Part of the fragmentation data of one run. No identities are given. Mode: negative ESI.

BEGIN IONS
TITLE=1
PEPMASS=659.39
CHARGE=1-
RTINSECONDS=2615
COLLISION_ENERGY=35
599.32 100
600.35 34
END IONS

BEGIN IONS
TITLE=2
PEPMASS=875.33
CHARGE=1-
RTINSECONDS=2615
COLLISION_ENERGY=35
668.08 9
710.08 24
727.79 100
828.15 13
828.79 70
END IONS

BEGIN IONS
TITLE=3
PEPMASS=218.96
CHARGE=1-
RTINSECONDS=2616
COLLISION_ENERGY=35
160.89 100
161.92 6
END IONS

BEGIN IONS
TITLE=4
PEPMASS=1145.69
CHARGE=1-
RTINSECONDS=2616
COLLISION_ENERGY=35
635.37 5
697.71 15
857.36 13
862.31 10
921.52 6
922.31 5
923.19 7
983.78 7
1029.32 5
1030.85 5
1041.35 100
1076.36 5
1081.27 22
1084.36 6
1097.94 23
1098.89 42
1100.24 6
1106.49 6
1113.28 7
1122.80 9
1127.18 4
1129.41 5
END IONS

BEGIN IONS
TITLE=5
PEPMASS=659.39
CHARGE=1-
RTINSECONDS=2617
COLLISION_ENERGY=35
599.26 100
600.31 32
END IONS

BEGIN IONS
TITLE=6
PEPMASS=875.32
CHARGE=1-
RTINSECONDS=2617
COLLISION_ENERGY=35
625.86 4
668.06 8
710.02 22
727.75 100
828.18 10
828.79 63
END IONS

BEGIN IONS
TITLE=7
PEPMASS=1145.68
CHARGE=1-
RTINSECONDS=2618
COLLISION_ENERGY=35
529.29 10
866.09 14
887.42 9
906.79 10
921.01 36
921.78 23
922.58 24
923.45 24
946.17 12
1022.67 15
1040.79 100
1041.42 87
1077.54 16
1081.36 28
1083.75 14
1098.76 45
1099.45 17
1100.95 24
1122.75 15
1124.38 13
1125.51 11
1127.92 10
END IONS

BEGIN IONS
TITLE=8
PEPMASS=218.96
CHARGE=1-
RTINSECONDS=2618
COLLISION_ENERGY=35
160.82 100
161.84 6
174.88 4
END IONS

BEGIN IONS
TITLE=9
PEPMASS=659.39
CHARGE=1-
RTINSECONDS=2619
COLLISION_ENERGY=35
599.32 100
600.33 35
END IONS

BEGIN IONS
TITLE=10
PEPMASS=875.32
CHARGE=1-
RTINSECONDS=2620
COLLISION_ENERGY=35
625.76 4
668.12 10
710.04 18
727.80 100
828.19 14
828.81 66
END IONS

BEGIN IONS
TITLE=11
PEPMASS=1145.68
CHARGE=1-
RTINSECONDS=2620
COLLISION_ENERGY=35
400.45 7
818.57 13
857.56 7
862.66 12
921.22 18
922.94 14
1011.30 12
1027.35 7
1030.12 7
1040.44 18
1041.25 100
1060.06 14
1073.36 7
1079.35 13
1083.05 8
1087.03 8
1097.04 6
1097.77 10
1098.59 56
1099.24 64
1123.49 16
1145.96 6
END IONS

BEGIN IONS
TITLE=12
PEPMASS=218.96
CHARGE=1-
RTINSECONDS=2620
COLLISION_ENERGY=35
160.89 100
161.87 5
END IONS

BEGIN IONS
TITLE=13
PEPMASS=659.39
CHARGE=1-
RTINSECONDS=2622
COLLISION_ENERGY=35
599.30 100
600.27 33
END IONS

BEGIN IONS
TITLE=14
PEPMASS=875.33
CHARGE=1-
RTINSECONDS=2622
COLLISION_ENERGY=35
625.68 3
668.21 9
710.07 20
727.79 100
828.69 78
END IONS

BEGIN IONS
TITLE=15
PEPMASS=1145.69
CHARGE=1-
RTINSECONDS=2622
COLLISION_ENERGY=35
570.69 8
795.41 5
849.77 4
884.25 14
917.26 4
980.28 23
981.53 5
988.25 6
1009.33 5
1016.57 5
1039.07 8
1041.14 100
1063.28 5
1075.39 6
1081.23 44
1081.84 3
1098.61 39
1099.38 44
1100.13 5
1102.35 5
1108.15 3
1121.42 13
END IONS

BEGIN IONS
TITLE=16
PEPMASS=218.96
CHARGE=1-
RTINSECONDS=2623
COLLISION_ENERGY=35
160.86 100
161.84 8
END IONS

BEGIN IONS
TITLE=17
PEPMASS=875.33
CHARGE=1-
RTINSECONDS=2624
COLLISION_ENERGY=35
625.72 3
668.22 7
710.07 19
727.83 100
828.26 20
828.88 56
END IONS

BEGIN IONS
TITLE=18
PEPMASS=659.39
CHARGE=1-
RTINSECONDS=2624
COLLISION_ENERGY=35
599.30 100
600.31 33
END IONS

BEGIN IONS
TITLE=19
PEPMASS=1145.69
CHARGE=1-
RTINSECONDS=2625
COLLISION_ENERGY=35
592.62 5
776.26 4
940.97 5
979.66 5
984.37 3
1041.33 100
1076.01 5
1081.29 15
1086.32 7
1097.59 15
1098.48 23
1099.15 13
1100.27 6
1107.62 3
1124.11 3
1127.94 10
END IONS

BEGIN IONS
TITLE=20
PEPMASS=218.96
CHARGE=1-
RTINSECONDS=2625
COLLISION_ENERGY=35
160.89 100
161.94 6
174.95 4
END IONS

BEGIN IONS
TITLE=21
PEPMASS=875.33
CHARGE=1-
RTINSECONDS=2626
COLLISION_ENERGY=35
625.61 3
668.20 9
709.98 26
727.31 11
727.91 100
828.62 90
END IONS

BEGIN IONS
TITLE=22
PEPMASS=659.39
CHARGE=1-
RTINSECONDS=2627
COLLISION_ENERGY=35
599.30 100
600.42 32
END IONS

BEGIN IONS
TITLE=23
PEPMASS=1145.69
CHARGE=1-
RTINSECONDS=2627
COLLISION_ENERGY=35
435.46 3
460.97 4
530.89 3
800.43 5
924.10 4
945.35 4
985.08 4
991.29 9
1027.24 9
1041.26 100
1057.29 6
1059.56 4
1068.62 4
1076.24 5
1081.49 34
1096.99 7
1098.96 40
1100.16 6
1124.65 4
END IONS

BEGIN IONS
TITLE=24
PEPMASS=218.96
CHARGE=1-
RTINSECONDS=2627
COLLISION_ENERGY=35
160.92 100
161.99 5
175.06 4
END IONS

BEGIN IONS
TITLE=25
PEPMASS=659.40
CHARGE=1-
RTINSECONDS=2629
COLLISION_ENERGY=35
599.37 100
600.32 35
END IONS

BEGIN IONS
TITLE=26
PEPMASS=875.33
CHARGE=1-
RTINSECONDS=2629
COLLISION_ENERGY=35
625.80 5
668.03 9
710.04 18
727.76 100
828.73 83
END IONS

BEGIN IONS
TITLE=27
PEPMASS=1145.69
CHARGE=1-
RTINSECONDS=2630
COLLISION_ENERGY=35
842.11 4
918.16 4
969.58 4
997.56 4
1037.36 5
1041.22 100
1052.68 4
1054.13 4
1064.66 4
1073.54 5
1075.48 4
1077.47 5
1081.57 29
1097.69 33
1099.03 22
1100.06 8
1101.55 9
1107.41 7
1108.40 4
1124.08 5
1127.43 4
END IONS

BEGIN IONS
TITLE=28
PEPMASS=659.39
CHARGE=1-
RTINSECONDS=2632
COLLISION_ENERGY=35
599.26 100
600.26 32
END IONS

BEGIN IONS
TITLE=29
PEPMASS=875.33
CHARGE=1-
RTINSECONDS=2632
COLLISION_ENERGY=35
625.85 4
668.16 10
710.05 22
727.77 100
828.17 13
828.80 65
END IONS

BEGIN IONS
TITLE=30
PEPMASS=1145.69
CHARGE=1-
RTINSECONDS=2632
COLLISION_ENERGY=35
606.72 5
631.06 5
741.20 7
766.31 9
776.24 5
857.41 7
869.11 9
896.49 5
983.71 11
1015.37 12
1040.25 5
1041.32 100
1051.46 13
1069.44 6
1081.51 12
1094.57 6
1097.28 10
1098.70 63
1099.36 14
1123.56 6
1124.36 5
1126.45 5
END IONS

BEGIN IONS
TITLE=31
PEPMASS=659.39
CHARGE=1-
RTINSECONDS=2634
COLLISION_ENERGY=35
599.34 100
600.34 34
END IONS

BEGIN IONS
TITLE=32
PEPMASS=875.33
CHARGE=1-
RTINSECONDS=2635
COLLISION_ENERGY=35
625.79 6
668.18 8
710.08 22
727.83 100
828.71 94
END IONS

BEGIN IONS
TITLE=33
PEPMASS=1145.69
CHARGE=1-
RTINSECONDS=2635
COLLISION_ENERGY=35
514.92 6
857.33 7
886.53 3
901.25 5
981.58 5
994.04 7
1030.94 3
1040.64 4
1041.32 100
1046.92 4
1055.40 3
1075.73 5
1081.26 26
1083.03 6
1097.08 20
1098.24 48
1098.98 71
1105.29 3
1109.40 5
1123.84 10
1124.62 10
1125.84 4
END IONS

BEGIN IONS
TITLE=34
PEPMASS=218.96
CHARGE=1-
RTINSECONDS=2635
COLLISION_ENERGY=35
160.91 100
161.94 7
174.98 4
END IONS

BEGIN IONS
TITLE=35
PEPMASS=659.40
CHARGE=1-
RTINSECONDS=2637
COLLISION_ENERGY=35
599.30 100
600.32 34
613.21 3
END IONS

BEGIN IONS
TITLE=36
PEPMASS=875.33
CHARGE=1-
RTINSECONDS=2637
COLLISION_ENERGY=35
625.80 5
668.18 10
710.07 24
727.30 9
727.90 100
827.95 7
828.69 78
END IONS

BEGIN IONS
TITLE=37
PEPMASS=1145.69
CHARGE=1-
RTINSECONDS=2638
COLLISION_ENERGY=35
631.31 3
766.32 4
857.37 3
981.98 4
991.56 3
1016.33 6
1029.13 4
1041.22 100
1059.56 4
1077.46 7
1081.51 13
1097.16 41
1098.36 41
1099.13 50
1100.12 6
1108.92 13
1125.33 4
1127.74 10
END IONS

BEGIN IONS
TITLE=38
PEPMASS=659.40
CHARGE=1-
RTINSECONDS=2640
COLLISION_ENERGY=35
536.09 4
599.28 100
600.26 33
END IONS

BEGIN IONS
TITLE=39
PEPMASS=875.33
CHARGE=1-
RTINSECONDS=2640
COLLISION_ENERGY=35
625.85 5
668.09 9
709.96 21
727.20 7
727.86 100
828.23 18
828.85 67
END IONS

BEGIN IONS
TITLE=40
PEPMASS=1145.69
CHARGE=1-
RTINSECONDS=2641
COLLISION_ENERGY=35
662.37 12
739.50 6
743.25 11
857.53 19
875.58 12
924.42 9
981.71 9
997.17 9
1009.43 13
1040.67 22
1041.45 100
1053.46 13
1081.61 35
1096.81 22
1097.55 15
1098.47 86
1099.22 62
1106.38 11
1111.37 11
1115.15 10
1116.61 9
1126.43 15
END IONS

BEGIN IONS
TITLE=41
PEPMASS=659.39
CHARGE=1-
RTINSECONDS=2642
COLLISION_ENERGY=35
536.15 4
599.26 100
600.29 31
END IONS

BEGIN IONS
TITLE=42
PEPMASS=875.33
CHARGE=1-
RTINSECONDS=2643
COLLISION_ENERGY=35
668.03 9
710.00 24
727.79 100
828.71 75
END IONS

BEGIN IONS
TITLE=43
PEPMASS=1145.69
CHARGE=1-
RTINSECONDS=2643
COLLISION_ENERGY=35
528.78 4
782.99 5
795.51 5
857.45 4
1027.90 5
1041.20 100
1041.85 5
1055.38 4
1067.01 5
1075.76 6
1081.63 15
1097.48 11
1098.49 54
1099.31 22
1111.69 6
1117.55 6
1126.08 5
END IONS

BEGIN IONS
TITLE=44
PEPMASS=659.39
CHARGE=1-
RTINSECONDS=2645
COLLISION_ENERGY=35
536.09 4
599.34 100
600.32 33
END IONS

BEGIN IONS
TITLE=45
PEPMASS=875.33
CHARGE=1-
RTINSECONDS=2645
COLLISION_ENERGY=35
625.82 6
668.15 10
709.47 4
710.08 23
727.26 10
727.91 100
828.69 90
END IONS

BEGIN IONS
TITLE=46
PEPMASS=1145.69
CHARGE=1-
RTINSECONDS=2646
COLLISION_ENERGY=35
963.29 9
974.68 4
991.41 4
1041.21 100
1058.07 6
1059.89 5
1071.69 6
1076.29 4
1077.10 4
1081.30 33
1088.60 6
1097.94 17
1099.01 34
1100.37 15
1101.30 5
1113.61 6
1126.17 3
END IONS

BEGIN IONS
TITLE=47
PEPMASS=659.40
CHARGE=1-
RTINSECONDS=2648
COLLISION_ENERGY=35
599.32 100
600.37 34
END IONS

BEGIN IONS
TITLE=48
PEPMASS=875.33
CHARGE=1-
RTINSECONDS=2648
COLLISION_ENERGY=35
668.16 10
709.95 25
727.81 100
828.74 85
END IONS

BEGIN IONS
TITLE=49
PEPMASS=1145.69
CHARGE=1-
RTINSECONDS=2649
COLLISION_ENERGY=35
857.17 5
872.11 4
943.49 4
965.27 8
988.66 6
1010.80 4
1041.17 100
1051.95 5
1052.60 5
1056.51 6
1063.39 4
1081.49 17
1097.09 7
1097.72 8
1098.57 24
1099.41 16
1100.06 5
1101.10 5
1105.29 5
1107.10 3
1121.72 4
1127.97 8
END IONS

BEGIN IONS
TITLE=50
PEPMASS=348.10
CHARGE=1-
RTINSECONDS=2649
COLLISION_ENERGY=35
206.99 100
208.09 5
278.80 3
290.91 37
304.02 96
304.98 6
END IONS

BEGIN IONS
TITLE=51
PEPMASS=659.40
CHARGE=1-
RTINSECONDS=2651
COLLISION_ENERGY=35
599.30 100
600.27 35
END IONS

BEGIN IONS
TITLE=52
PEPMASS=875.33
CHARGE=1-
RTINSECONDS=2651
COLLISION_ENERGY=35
625.84 4
668.21 6
710.01 23
727.78 100
828.70 86
END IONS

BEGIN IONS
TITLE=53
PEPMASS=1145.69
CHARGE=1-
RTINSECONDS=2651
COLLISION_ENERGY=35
500.96 4
529.86 16
857.07 11
903.11 5
908.01 5
951.48 4
978.85 3
1005.60 7
1028.65 4
1041.16 100
1052.91 4
1076.30 11
1078.83 3
1081.34 30
1096.46 4
1097.82 33
1098.93 38
1099.68 9
1101.16 6
1101.78 5
1125.96 4
END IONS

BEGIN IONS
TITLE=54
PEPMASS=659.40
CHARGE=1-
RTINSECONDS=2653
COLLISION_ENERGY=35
599.28 100
600.30 31
END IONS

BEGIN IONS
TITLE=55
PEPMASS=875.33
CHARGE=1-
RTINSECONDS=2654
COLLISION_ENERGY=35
668.05 10
710.05 25
727.79 100
827.21 3
828.70 93
END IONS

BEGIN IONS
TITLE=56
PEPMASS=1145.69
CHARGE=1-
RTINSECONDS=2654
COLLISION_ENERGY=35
599.24 7
843.01 5
1041.27 100
1052.12 5
1059.96 6
1061.47 4
1067.30 6
1074.83 6
1076.16 3
1081.40 25
1092.52 5
1097.42 8
1098.81 63
1099.58 19
1107.73 9
1113.36 5
1114.93 4
1121.09 4
1123.24 3
1125.84 7
1128.32 7
END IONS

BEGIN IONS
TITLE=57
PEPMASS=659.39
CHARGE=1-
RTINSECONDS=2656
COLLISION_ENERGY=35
599.32 100
600.33 32
END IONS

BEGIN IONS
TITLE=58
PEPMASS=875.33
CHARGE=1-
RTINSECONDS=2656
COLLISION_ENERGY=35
625.90 4
668.06 10
710.00 26
727.27 19
727.87 100
828.73 99
END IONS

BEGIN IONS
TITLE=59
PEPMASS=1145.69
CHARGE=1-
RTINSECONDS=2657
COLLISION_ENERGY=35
843.11 4
968.25 3
971.63 4
1035.31 4
1041.23 100
1044.01 4
1047.27 6
1081.46 18
1096.50 6
1097.43 10
1098.80 17
1099.65 9
1107.89 6
1125.93 6
1128.36 4
END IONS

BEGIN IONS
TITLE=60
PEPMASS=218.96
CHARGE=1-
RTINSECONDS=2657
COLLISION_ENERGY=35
160.99 100
161.86 7
END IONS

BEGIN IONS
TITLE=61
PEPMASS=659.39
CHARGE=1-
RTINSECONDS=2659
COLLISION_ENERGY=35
599.30 100
600.34 40
END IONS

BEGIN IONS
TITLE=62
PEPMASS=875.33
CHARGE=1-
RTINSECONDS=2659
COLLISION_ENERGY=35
625.88 4
668.16 9
710.06 21
727.82 100
828.01 6
828.71 81
END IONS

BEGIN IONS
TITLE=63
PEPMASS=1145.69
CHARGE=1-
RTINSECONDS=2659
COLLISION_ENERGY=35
529.29 5
797.05 10
802.34 10
885.35 5
991.83 6
1006.16 6
1040.67 7
1041.28 100
1054.52 8
1056.08 9
1067.08 10
1078.57 5
1081.54 58
1084.16 12
1098.66 85
1099.38 21
1100.41 5
1101.54 6
1107.14 22
1108.01 11
1114.60 6
1126.11 9
END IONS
